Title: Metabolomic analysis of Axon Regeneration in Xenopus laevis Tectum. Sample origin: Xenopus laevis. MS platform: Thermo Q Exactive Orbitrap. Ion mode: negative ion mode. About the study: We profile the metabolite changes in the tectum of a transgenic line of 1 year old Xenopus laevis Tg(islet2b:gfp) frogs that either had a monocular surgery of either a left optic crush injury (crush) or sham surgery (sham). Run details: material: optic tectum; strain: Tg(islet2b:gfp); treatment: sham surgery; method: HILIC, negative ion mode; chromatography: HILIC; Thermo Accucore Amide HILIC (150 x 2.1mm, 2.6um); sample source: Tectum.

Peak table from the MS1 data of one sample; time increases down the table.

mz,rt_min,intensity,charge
180.9725,6.05,4.2e4,-
186.1032,6.05,2.4e4,-
182.8961,6.07,1.4e4,-
287.0846,6.07,6.0e3,-
190.9279,6.10,5.0e4,-
82.9707,6.10,4.9e4,-
138.8592,6.10,2.8e4,-
136.9089,6.10,5.8e3,-
82.9529,6.12,4.4e4,-
128.9586,6.12,3.4e4,-
180.8991,6.12,3.1e4,-
160.8413,6.12,2.9e4,-
381.1605,6.12,1.5e4,-
130.0612,6.12,1.4e4,1
84.9499,6.12,1.2e4,-
258.0467,6.12,9.4e3,-
92.9268,6.12,5.8e3,-
137.0082,6.12,5.5e3,-
134.8651,6.19,1.3e5,-
160.8413,6.19,8.3e4,-
162.8384,6.19,8.2e4,-
190.9280,6.19,6.8e4,-
180.9725,6.19,6.5e4,-
128.9586,6.19,4.7e4,-
164.8354,6.19,2.4e4,-
258.9161,6.19,2.4e4,-
130.0612,6.19,2.3e4,-
172.8672,6.19,2.3e4,-
248.9606,6.19,2.1e4,-
196.9466,6.19,1.1e4,-
238.9317,6.19,1.0e4,-
326.9037,6.19,9.5e3,-
198.0492,6.19,8.6e3,-
127.0003,6.19,8.3e3,-
118.9297,6.19,7.4e3,-
176.0670,6.19,7.1e3,-
158.8459,6.19,5.8e3,-
184.8859,6.19,5.4e3,-
82.9707,6.28,2.1e4,-
160.8413,6.33,8.8e4,-
